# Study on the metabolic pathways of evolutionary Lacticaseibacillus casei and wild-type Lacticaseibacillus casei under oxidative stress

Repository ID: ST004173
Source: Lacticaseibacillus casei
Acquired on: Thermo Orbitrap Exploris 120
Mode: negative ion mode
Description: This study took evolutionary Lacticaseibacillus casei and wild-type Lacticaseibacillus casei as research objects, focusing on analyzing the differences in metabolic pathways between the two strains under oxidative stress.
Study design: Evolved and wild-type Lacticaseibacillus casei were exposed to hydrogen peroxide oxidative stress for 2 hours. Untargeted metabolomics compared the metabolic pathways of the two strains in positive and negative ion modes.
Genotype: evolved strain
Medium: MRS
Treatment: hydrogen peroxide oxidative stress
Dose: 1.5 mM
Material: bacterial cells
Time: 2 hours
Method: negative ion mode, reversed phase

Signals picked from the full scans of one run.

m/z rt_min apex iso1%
369.2144 2.90 3.2e6 19
513.2319 2.90 1.0e6 -
485.2368 2.90 3.1e6 24
341.1467 2.90 1.5e6 15
341.1830 2.90 1.4e6 19
580.2744 2.90 1.4e6 31
881.3651 2.90 1.4e6 40
582.2895 2.90 1.3e6 26
584.2562 2.90 8.1e5 61
359.1572 2.90 8.1e5 21
941.4351 2.90 7.1e5 52
491.2364 2.90 6.6e5 -
767.3344 2.90 5.9e5 -
518.2308 2.90 4.8e5 -
866.4036 2.90 4.6e5 76
274.1410 2.91 2.5e6 12
722.3963 2.91 2.2e6 38
582.3255 2.91 1.9e6 30
568.2743 2.91 1.6e6 30
386.2045 2.91 1.1e6 14
389.0727 2.91 1.1e6 17
374.1570 2.91 1.1e6 14
445.1940 2.91 6.9e5 20
316.1516 2.91 6.3e5 -
344.1827 2.91 9.0e5 -
909.3787 2.92 1.6e6 48
695.3004 2.92 1.1e6 -
728.3418 2.92 7.0e5 74
284.1618 2.92 6.9e5 -
217.1195 2.92 2.4e6 9
332.1465 2.92 2.1e6 14
657.2860 2.92 1.0e6 30
357.2508 2.92 8.8e5 15
976.4393 2.92 8.0e5 78
487.2148 2.92 6.5e5 -
310.1774 2.92 5.4e5 -
752.3228 2.93 2.5e6 37
570.2535 2.93 1.4e6 23
330.1674 2.93 1.2e6 13
538.2279 2.93 7.1e5 21
825.3309 2.93 5.8e5 61
318.1673 2.93 5.5e5 -
320.1021 2.93 4.8e5 -
215.1038 2.93 4.8e5 -
330.2036 2.93 1.3e6 -
853.3704 2.93 1.1e6 -
455.2263 2.93 6.0e5 -
326.1360 2.93 5.4e5 -
424.1839 2.94 1.7e6 20
493.2422 2.94 8.2e5 28
281.0815 2.94 7.3e5 -
586.2488 2.94 6.7e5 21
544.2266 2.94 5.9e5 -
502.2327 2.94 5.5e5 51
349.1508 2.94 5.1e5 -
497.2732 2.94 1.4e6 25
371.1937 2.94 1.0e6 -
710.3124 2.94 9.4e5 40
304.1306 2.94 6.4e5 -
417.1993 2.94 5.0e5 -
469.2063 2.94 4.9e5 -
416.1311 2.95 1.6e6 -
662.1886 2.95 1.2e6 43
688.3528 2.95 1.2e6 34
611.2325 2.95 8.2e5 28
624.2644 2.95 6.2e5 -
625.3003 2.95 6.1e5 25
470.2264 2.95 4.6e5 -
365.1468 2.95 1.3e6 20
767.8422 2.95 7.9e5 75
610.3315 2.95 6.3e5 30
605.2588 2.95 5.0e5 -
712.3281 2.96 3.0e6 33
508.1692 2.96 2.3e6 24
300.1567 2.96 1.4e6 11
651.3482 2.96 5.8e5 29
378.1793 2.96 5.6e5 -
349.0807 2.96 2.3e6 16
398.2047 2.96 1.3e6 16
749.3123 2.96 4.5e5 36
373.1730 2.96 2.1e6 16
624.3003 2.96 1.3e6 -
796.3680 2.96 9.2e5 28
600.2103 2.96 6.0e5 74
412.1841 2.96 5.8e5 -
227.1039 2.97 2.8e6 11
578.6890 2.97 2.2e6 49
316.1516 2.97 1.9e6 14
288.1567 2.97 1.5e6 10
576.2351 2.97 1.1e6 27
759.8282 2.97 7.7e5 93
754.3202 2.97 6.6e5 106
331.1622 2.97 5.4e5 -
443.2272 2.97 5.1e5 -
275.1040 2.97 4.9e5 -
378.1309 2.97 4.7e5 -
321.1093 2.97 4.6e5 -
330.2036 2.97 2.2e6 16
765.3549 2.97 1.6e6 33
628.2584 2.97 1.3e6 25
833.3823 2.97 8.3e5 52
788.3394 2.97 5.8e5 79
586.2847 2.98 3.5e6 25
526.2638 2.98 8.8e5 18
653.3630 2.98 6.6e5 38
364.1281 2.98 5.3e5 -
579.2416 2.98 5.2e5 -
399.1886 2.98 1.8e6 22
446.1686 2.98 1.3e6 22
533.2101 2.98 6.0e5 -
802.8467 2.98 5.9e5 84
431.1786 2.98 5.5e5 -
584.2689 2.99 7.8e5 -
472.2052 2.99 6.1e5 -
676.3078 2.99 4.6e5 -
440.2516 2.99 3.6e6 20
358.1983 2.99 1.3e6 14
831.3574 2.99 1.1e6 96
318.1671 2.99 7.5e5 -
318.1099 2.99 7.4e5 -
920.4128 3.00 1.8e6 52
708.3328 3.00 1.2e6 44
389.0726 3.00 9.4e5 18
369.2143 3.00 7.1e5 -
413.1692 3.00 4.5e5 -
356.1463 3.00 3.3e6 17
754.3388 3.00 2.0e6 35
773.3520 3.00 2.0e6 97
268.1780 3.00 1.9e6 12
710.3485 3.00 1.7e6 38
556.2741 3.00 1.7e6 22
719.3003 3.00 1.4e6 37
391.2087 3.00 7.8e5 29
74.8081 3.00 6.0e5 -
397.2207 3.00 5.9e5 -
438.2359 3.00 5.6e5 -
655.3067 3.00 5.4e5 -
776.3597 3.00 4.5e5 50
726.8229 3.01 1.6e6 88
632.3056 3.01 1.5e6 37
821.3504 3.01 1.4e6 80
805.3501 3.01 6.7e5 41
948.9292 3.01 1.0e6 118
734.3490 3.02 3.1e6 37
258.1460 3.02 1.9e6 -
904.4184 3.02 1.5e6 44
798.3638 3.02 1.2e6 43
797.4174 3.02 1.1e6 48
688.3174 3.02 7.5e5 -
971.9323 3.02 7.2e5 121
866.4030 3.02 6.3e5 -
300.1930 3.02 6.0e5 -
355.1987 3.02 6.0e5 -
796.8461 3.02 5.4e5 83
667.3065 3.02 5.2e5 30
936.4082 3.02 3.2e6 53
451.6292 3.02 2.3e6 38
904.2663 3.02 2.1e6 37
809.3817 3.02 1.1e6 39
283.1203 3.02 9.2e5 -
454.2670 3.02 6.3e5 29
474.2211 3.02 6.2e5 -
360.1413 3.02 5.5e5 -
669.3218 3.02 4.9e5 34
825.3779 3.02 4.5e5 53
302.1624 3.03 8.0e5 -
509.1660 3.03 5.3e5 28
648.2739 3.03 3.5e6 32
302.1359 3.03 2.1e6 13
321.1094 3.03 2.1e6 17
329.1832 3.03 9.5e5 -
609.6671 3.03 9.2e5 43
585.2718 3.03 8.8e5 -
380.1464 3.03 5.4e5 -
730.2553 3.03 5.3e5 -
357.2145 3.03 5.1e5 -
275.1039 3.03 1.4e6 21
893.3830 3.03 8.6e5 47
545.1297 3.03 5.3e5 -
422.1569 3.04 2.2e6 23
677.2899 3.04 1.7e6 -
973.4475 3.04 6.7e5 63
767.3712 3.04 6.1e5 -
790.3385 3.04 5.7e5 56
500.2352 3.04 4.9e5 -
540.2791 3.04 4.6e5 -
851.4393 3.04 2.5e6 48
754.2877 3.04 1.8e6 60
751.8312 3.04 1.4e6 76
385.2093 3.04 6.7e5 -
484.2055 3.04 6.5e5 -
308.1254 3.04 4.8e5 -
213.1245 3.04 4.7e5 -
373.1729 3.05 1.7e6 -
734.3118 3.05 1.2e6 44
602.2788 3.05 9.0e5 -
528.2800 3.05 5.9e5 -
308.1384 3.05 5.9e5 -
434.2149 3.05 4.6e5 -
930.4473 3.05 4.6e5 53
